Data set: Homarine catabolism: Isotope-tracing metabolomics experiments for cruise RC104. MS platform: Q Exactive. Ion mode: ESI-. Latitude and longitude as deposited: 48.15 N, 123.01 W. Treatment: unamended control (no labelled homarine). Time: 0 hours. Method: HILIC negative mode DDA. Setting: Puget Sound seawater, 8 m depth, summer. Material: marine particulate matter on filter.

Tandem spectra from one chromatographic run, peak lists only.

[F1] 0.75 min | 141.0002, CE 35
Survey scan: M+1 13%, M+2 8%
<masses>63.961 74.920 74.993 99.055 106.050 114.009 141.000</masses>
<heights>40 6 100 9 7 9 33</heights>

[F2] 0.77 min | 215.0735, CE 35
<masses>65.957 66.965 92.049 93.053 142.996 144.000 144.008 147.100 149.116 215.074</masses>
<heights>11 23 3 4 4 4 6 9 14 100</heights>

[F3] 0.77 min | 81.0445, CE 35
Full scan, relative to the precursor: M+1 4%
<masses>64.018 65.013 81.045</masses>
<heights>6 19 100</heights>

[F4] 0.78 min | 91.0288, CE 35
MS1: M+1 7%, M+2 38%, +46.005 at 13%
<masses>50.002 59.013 59.966 64.005 64.018 65.013 74.990 75.961 91.029</masses>
<heights>21 1 2 2 5 2 10 1 100</heights>

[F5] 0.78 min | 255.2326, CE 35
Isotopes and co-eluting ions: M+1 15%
<masses>255.233</masses>
<heights>100</heights>

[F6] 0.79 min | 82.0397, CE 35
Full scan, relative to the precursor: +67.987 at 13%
<masses>50.958 62.952 64.018 65.997 66.008 66.958 69.933 79.017 82.040</masses>
<heights>1 1 6 10 9 20 2 2 100</heights>

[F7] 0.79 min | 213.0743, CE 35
<masses>63.961 64.969 92.049 93.053 136.043 141.001 142.004 147.100 149.115 213.078</masses>
<heights>9 19 3 3 2 3 4 8 11 100</heights>

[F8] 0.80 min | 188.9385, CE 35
<masses>56.995 59.984 82.953 106.040 147.067 162.959 188.939</masses>
<heights>90 16 45 4 5 3 100</heights>

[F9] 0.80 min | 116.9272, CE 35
<masses>73.028 90.009 99.925 116.927</masses>
<heights>1 2 21 100</heights>

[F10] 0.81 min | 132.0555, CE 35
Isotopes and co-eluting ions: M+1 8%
<masses>50.002 64.018 65.013 67.029 77.013 81.045 91.029 93.000 105.045 132.056</masses>
<heights>6 9 17 75 5 27 100 6 32 91</heights>

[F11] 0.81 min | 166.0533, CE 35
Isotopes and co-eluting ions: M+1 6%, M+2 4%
<masses>79.956 80.964 166.053</masses>
<heights>49 4 100</heights>

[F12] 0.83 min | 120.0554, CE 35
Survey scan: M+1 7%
<masses>61.987 65.013 66.075 79.029 86.003 101.067 105.032 120.056</masses>
<heights>2 3 1 5 1 1 2 100</heights>

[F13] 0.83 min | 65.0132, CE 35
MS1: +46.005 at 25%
<masses>64.006 64.969 65.013</masses>
<heights>2 1 100</heights>

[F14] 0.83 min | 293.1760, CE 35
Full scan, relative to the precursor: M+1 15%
<masses>61.987 71.013 96.959 192.115 219.777 219.790 220.146 221.154 236.105 293.178</masses>
<heights>7 7 4 6 3 4 50 100 83 27</heights>

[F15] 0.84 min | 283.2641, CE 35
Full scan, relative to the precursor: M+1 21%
<masses>283.264</masses>
<heights>100</heights>

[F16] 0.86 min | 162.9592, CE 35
<masses>56.995 82.040 120.056 121.051 122.966 136.050 140.977 162.959</masses>
<heights>100 8 3 24 41 4 31 8</heights>

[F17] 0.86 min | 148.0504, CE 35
<masses>65.013 65.997 92.049 105.044 106.040 120.055 121.040 146.096 148.051</masses>
<heights>26 15 20 12 33 12 18 32 100</heights>

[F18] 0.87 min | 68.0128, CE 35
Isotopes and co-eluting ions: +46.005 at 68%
<masses>50.002 65.997 68.013</masses>
<heights>39 3 100</heights>

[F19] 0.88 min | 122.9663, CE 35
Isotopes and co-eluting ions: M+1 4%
<masses>56.995 58.029 59.984 64.018 65.013 81.045 82.029 82.953 95.013 96.044</masses>
<heights>43 11 11 12 7 100 35 19 6 19</heights>

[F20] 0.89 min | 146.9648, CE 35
<masses>61.987 65.013 105.045 119.024</masses>
<heights>100 3 4 5</heights>

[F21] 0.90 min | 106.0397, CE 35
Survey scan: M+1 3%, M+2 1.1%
<masses>59.995 64.018 65.013 79.029 106.040</masses>
<heights>1 11 13 1 100</heights>

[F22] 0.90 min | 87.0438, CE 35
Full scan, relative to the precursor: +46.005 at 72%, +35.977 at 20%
<masses>61.093 64.076 68.973 87.044</masses>
<heights>4 3 3 100</heights>

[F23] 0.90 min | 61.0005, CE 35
<masses>60.992</masses>
<heights>100</heights>

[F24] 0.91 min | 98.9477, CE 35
<masses>82.953 98.948</masses>
<heights>3 100</heights>

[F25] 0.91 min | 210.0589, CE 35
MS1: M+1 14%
<masses>63.961 64.969 92.049 141.000 146.096 156.012 156.056 183.067 210.059</masses>
<heights>17 13 8 71 2 54 4 9 100</heights>

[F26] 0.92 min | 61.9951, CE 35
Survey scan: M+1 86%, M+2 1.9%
<masses>60.992 61.987 61.995</masses>
<heights>1 100 37</heights>

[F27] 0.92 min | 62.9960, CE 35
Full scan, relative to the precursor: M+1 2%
<masses>60.992 62.996</masses>
<heights>1 100</heights>

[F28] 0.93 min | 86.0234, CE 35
<masses>51.967 76.872 86.023</masses>
<heights>6 7 100</heights>

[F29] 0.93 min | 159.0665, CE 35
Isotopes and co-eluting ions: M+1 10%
<masses>65.013 78.918 90.009 91.029 93.053 106.040 118.040 118.941 132.056 159.067</masses>
<heights>31 100 9 9 14 28 19 17 45 57</heights>

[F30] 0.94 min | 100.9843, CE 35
<masses>56.995 58.029 60.992 74.993 84.950</masses>
<heights>100 17 39 42 18</heights>

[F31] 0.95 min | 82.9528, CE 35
<masses>66.958 82.953</masses>
<heights>6 100</heights>

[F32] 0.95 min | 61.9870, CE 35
<masses>60.992 61.987 61.995</masses>
<heights>1 100 36</heights>

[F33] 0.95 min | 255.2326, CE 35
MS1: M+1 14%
<masses>255.233</masses>
<heights>100</heights>

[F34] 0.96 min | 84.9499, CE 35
<masses>68.955 84.950</masses>
<heights>5 100</heights>

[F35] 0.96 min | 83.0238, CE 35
<masses>66.958 83.024</masses>
<heights>51 100</heights>

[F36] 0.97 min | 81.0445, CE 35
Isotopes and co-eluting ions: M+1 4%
<masses>64.018 65.013 81.045</masses>
<heights>5 20 100</heights>

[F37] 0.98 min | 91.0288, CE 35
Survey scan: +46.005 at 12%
<masses>50.002 59.966 60.059 64.018 65.013 74.990 75.961 77.986 91.029</masses>
<heights>23 1 1 6 2 10 1 1 100</heights>

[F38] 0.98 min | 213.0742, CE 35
<masses>63.961 64.969 92.049 93.053 136.043 141.001 142.004 147.100 149.116 213.078</masses>
<heights>9 21 3 3 3 4 4 8 13 100</heights>

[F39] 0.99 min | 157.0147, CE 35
<masses>65.013 74.993 78.972 79.980 90.970 92.049 93.053 115.029 130.040 157.015</masses>
<heights>12 5 4 6 23 15 62 8 35 100</heights>

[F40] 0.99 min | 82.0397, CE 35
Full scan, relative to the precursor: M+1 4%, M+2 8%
<masses>57.990 64.018 65.997 66.009 66.017 66.958 67.965 82.040</masses>
<heights>2 5 9 10 3 23 2 100</heights>

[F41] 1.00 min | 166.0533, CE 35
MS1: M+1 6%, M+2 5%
<masses>79.956 80.964 166.053</masses>
<heights>47 4 100</heights>

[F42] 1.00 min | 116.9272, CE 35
<masses>73.028 90.008 99.925 116.927</masses>
<heights>1 2 20 100</heights>

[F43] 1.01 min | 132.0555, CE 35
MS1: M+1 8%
<masses>64.018 65.013 67.029 77.013 81.045 82.881 91.029 93.000 105.045 132.056</masses>
<heights>7 15 63 6 23 3 100 5 32 90</heights>

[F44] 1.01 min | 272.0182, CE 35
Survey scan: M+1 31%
<masses>79.956 82.953 166.053 270.292</masses>
<heights>10 6 100 3</heights>

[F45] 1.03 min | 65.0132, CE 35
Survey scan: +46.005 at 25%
<masses>64.005 64.969 65.013</masses>
<heights>2 1 100</heights>

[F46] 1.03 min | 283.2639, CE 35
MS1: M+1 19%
<masses>219.155 283.264</masses>
<heights>1 100</heights>

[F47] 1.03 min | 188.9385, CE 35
<masses>56.995 59.984 82.953 106.040 147.067 162.959 188.939</masses>
<heights>100 16 32 4 4 5 97</heights>

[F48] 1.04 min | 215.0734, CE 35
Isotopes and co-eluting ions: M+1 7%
<masses>65.957 66.965 92.049 93.053 142.996 144.000 144.008 147.100 149.115 215.074</masses>
<heights>11 23 3 4 5 4 4 9 14 100</heights>

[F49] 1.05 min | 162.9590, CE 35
<masses>56.995 65.013 82.040 120.056 121.040 121.051 122.966 136.051 140.977 162.959</masses>
<heights>100 4 9 3 5 38 40 8 27 9</heights>

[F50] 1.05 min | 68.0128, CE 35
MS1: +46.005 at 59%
<masses>50.002 65.997 68.013</masses>
<heights>42 3 100</heights>

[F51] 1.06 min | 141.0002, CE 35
<masses>63.961 74.993 78.879 93.033 97.925 114.008 141.000</masses>
<heights>32 100 7 7 7 12 36</heights>

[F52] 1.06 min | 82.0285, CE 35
<masses>64.018 65.997 66.009 66.017 66.958 74.093 82.029</masses>
<heights>7 10 11 3 17 1 100</heights>

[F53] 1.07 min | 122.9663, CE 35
<masses>56.995 58.029 59.984 64.018 65.013 81.045 82.029 82.953 96.045 100.966</masses>
<heights>37 17 15 12 11 100 35 14 9 6</heights>

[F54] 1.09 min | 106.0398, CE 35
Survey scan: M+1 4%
<masses>64.018 65.013 70.950 100.998 106.040</masses>
<heights>12 16 1 1 100</heights>

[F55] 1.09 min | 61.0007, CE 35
<masses>60.992</masses>
<heights>100</heights>

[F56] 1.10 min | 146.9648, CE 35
<masses>61.987 65.013 105.045 106.040 119.024 120.055</masses>
<heights>100 4 8 6 6 4</heights>

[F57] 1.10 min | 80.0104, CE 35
<masses>57.099 61.969 63.961 66.212 71.587 75.307</masses>
<heights>71 100 84 69 70 92</heights>

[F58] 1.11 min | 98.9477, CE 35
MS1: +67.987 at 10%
<masses>82.953 96.976 98.948</masses>
<heights>2 1 100</heights>

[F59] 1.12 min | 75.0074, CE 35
<masses>59.966 62.133 66.461 67.661 69.161 72.367 72.992 75.008</masses>
<heights>18 3 3 3 3 3 5 100</heights>

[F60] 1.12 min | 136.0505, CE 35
<masses>65.013 65.997 67.029 81.045 95.024 96.032 106.040 109.040 118.040 136.051</masses>
<heights>30 22 30 15 21 28 34 49 43 100</heights>

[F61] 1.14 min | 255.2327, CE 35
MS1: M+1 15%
<masses>255.233</masses>
<heights>100</heights>

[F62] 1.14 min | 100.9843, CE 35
<masses>56.995 58.029 59.049 60.992 74.993 84.950</masses>
<heights>100 29 17 48 39 22</heights>

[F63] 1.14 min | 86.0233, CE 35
<masses>63.034 86.023</masses>
<heights>7 100</heights>

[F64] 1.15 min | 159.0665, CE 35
<masses>65.013 78.918 91.029 93.053 106.040 118.040 118.941 119.048 132.056 159.067</masses>
<heights>51 100 15 13 42 25 15 17 52 75</heights>

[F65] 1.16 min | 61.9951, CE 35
<masses>60.992 61.987 61.995</masses>
<heights>1 100 39</heights>

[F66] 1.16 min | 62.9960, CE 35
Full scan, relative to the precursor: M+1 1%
<masses>62.996</masses>
<heights>100</heights>

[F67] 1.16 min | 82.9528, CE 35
<masses>66.958 82.953</masses>
<heights>6 100</heights>

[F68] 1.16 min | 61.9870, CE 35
<masses>61.987 61.995</masses>
<heights>100 39</heights>

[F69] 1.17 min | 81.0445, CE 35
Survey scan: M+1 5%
<masses>64.018 65.013 81.045</masses>
<heights>6 19 100</heights>

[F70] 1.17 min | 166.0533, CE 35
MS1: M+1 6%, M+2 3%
<masses>79.956 80.964 166.053</masses>
<heights>47 4 100</heights>

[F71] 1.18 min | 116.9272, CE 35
<masses>73.028 90.009 99.925 116.927</masses>
<heights>1 2 22 100</heights>

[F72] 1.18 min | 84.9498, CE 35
<masses>68.955 84.950</masses>
<heights>5 100</heights>

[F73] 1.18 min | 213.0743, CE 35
<masses>63.961 64.969 92.049 93.053 136.043 141.000 142.004 147.100 149.115 213.078</masses>
<heights>10 20 3 3 3 4 5 8 12 100</heights>

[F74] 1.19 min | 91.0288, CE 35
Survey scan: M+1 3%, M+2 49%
<masses>50.002 59.961 59.966 64.018 65.013 74.990 75.961 82.870 91.029</masses>
<heights>24 1 3 4 2 14 3 1 100</heights>

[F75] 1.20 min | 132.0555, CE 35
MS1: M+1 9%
<masses>64.018 65.013 67.029 77.013 81.045 91.029 93.000 105.045 132.056</masses>
<heights>4 14 63 7 17 100 6 29 92</heights>

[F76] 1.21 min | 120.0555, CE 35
<masses>58.910 61.987 65.013 65.997 69.093 79.029 93.033 120.056</masses>
<heights>2 2 2 2 1 3 1 100</heights>

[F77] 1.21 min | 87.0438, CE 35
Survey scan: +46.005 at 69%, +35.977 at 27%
<masses>54.368 63.773 66.392 66.501 72.403 75.608 76.660 82.931 87.044</masses>
<heights>3 3 3 4 3 4 3 3 100</heights>

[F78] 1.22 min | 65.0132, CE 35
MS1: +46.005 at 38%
<masses>64.005 64.969 65.013</masses>
<heights>2 1 100</heights>

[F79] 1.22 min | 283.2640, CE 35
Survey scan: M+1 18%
<masses>283.264</masses>
<heights>100</heights>

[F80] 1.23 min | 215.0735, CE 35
<masses>65.957 66.965 92.049 93.053 142.996 144.000 144.008 147.100 149.115 215.074</masses>
<heights>11 22 3 3 3 5 6 8 13 100</heights>

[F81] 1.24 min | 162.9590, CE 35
<masses>56.995 82.040 95.060 120.056 121.051 122.966 136.051 140.977 162.959</masses>
<heights>100 9 4 4 42 40 7 28 10</heights>

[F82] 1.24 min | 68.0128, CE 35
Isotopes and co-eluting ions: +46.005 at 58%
<masses>50.002 65.997 68.013</masses>
<heights>40 3 100</heights>

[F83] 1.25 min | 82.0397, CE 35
<masses>64.018 65.013 65.997 66.008 66.958 67.079 78.905 79.012 79.077 82.040</masses>
<heights>6 3 10 10 21 2 2 2 2 100</heights>

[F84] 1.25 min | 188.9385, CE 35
<masses>56.995 59.984 82.953 106.040 147.066 162.959 188.939</masses>
<heights>100 18 31 4 4 4 99</heights>

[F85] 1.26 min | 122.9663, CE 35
<masses>56.995 58.029 59.984 60.992 64.018 65.013 79.088 81.045 82.029 82.953</masses>
<heights>51 19 19 6 20 9 6 100 32 15</heights>

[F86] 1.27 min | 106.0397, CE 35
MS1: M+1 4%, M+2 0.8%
<masses>50.998 58.895 59.995 64.018 65.013 79.029 106.040</masses>
<heights>1 1 1 10 14 1 100</heights>

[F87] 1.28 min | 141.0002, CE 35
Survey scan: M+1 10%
<masses>63.961 72.048 74.993 97.002 103.934 114.009 129.957 141.001</masses>
<heights>34 7 100 6 6 7 6 33</heights>

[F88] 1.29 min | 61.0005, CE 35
<masses>60.992</masses>
<heights>100</heights>

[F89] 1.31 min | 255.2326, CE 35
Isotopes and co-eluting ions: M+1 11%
<masses>255.233</masses>
<heights>100</heights>

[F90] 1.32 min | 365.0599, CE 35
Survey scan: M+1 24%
<masses>181.026 201.033 221.039 225.017 241.046 265.029 305.042 325.049 345.055 365.060</masses>
<heights>17 26 21 11 20 16 9 11 21 100</heights>

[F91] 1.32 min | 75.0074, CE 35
<masses>51.076 52.988 54.085 59.966 60.917 61.295 63.752 69.316 69.385 75.008</masses>
<heights>3 4 3 17 4 4 4 4 5 100</heights>

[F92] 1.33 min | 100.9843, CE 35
<masses>56.995 58.029 60.992 63.979 63.990 74.993 84.950 87.039</masses>
<heights>100 49 53 16 14 32 18 15</heights>

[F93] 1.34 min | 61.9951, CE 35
<masses>60.992 61.987 61.995</masses>
<heights>1 100 41</heights>

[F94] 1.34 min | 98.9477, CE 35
<masses>82.953 98.948</masses>
<heights>2 100</heights>

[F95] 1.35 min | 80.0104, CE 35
<masses>58.531 66.307 67.808 72.734</masses>
<heights>94 100 85 85</heights>

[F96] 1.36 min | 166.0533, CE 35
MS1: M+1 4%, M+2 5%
<masses>79.956 80.964 166.053</masses>
<heights>48 4 100</heights>

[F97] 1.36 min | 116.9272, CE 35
<masses>60.992 73.028 90.008 99.925 116.927</masses>
<heights>1 2 3 20 100</heights>

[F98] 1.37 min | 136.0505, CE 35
<masses>65.013 67.029 81.045 94.040 95.024 96.032 106.040 109.040 118.040 136.051</masses>
<heights>38 33 25 36 33 41 35 24 57 100</heights>

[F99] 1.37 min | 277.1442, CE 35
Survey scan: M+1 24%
<masses>59.013 107.049 121.028 127.112 134.036 165.018 205.159 233.043 233.154 277.144</masses>
<heights>4 4 42 50 100 4 10 4 11 62</heights>

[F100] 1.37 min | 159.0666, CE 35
<masses>65.013 78.918 91.029 93.053 106.040 118.040 118.941 119.048 132.056 159.067</masses>
<heights>40 100 13 13 31 23 19 11 39 61</heights>

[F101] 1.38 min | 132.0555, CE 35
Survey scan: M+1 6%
<masses>64.018 65.013 66.887 67.029 77.013 81.045 91.029 93.000 105.045 132.056</masses>
<heights>7 14 3 71 8 19 98 4 32 100</heights>

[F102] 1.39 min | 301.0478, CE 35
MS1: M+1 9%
<masses>137.020 157.026 177.033 197.039 217.249 221.023 241.029 261.036 281.042 301.048</masses>
<heights>6 11 9 8 8 7 8 15 18 100</heights>

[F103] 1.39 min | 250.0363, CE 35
<masses>59.051 166.053</masses>
<heights>27 100</heights>

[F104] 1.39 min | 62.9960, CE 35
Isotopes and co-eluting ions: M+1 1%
<masses>62.996</masses>
<heights>100</heights>

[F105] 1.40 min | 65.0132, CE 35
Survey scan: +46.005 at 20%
<masses>64.005 64.969 65.013</masses>
<heights>2 1 100</heights>

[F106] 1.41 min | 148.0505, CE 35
<masses>65.013 65.997 82.040 92.049 105.044 106.040 121.039 127.095 146.096 148.051</masses>
<heights>30 12 13 30 11 21 20 11 34 100</heights>

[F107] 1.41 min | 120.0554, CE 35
<masses>51.918 61.987 65.013 65.997 79.029 93.045 110.957 120.056</masses>
<heights>1 1 3 1 3 1 1 100</heights>

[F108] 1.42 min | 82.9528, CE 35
<masses>66.958 82.953</masses>
<heights>5 100</heights>

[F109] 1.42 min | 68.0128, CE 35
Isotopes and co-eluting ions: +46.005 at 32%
<masses>50.002 65.997 68.013</masses>
<heights>42 3 100</heights>

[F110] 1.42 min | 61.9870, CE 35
<masses>60.992 61.987 61.995</masses>
<heights>1 100 41</heights>

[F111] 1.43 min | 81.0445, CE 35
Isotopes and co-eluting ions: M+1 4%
<masses>64.018 65.013 81.045</masses>
<heights>5 21 100</heights>

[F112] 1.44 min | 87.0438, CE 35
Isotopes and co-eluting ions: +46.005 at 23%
<masses>60.239 69.208 82.204 87.044</masses>
<heights>3 4 3 100</heights>

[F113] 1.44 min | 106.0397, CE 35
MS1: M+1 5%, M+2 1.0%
<masses>59.995 64.018 65.013 79.029 90.008 106.040</masses>
<heights>1 12 16 1 1 100</heights>

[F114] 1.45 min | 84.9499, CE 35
<masses>68.955 84.950</masses>
<heights>6 100</heights>

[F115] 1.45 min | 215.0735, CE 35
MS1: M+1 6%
<masses>65.957 66.965 92.049 93.053 142.996 144.000 144.008 147.100 149.116 215.074</masses>
<heights>10 22 3 4 4 5 5 9 13 100</heights>

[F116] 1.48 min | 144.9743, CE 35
<masses>55.069 65.013 77.013 82.957 83.907 91.029 91.107 100.925 118.040 134.054</masses>
<heights>4 7 10 4 4 8 5 5 100 5</heights>

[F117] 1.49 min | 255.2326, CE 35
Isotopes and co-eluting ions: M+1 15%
<masses>255.233</masses>
<heights>100</heights>

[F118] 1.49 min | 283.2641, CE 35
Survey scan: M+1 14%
<masses>283.061 283.099 283.135 283.192 283.264</masses>
<heights>1 1 1 2 100</heights>
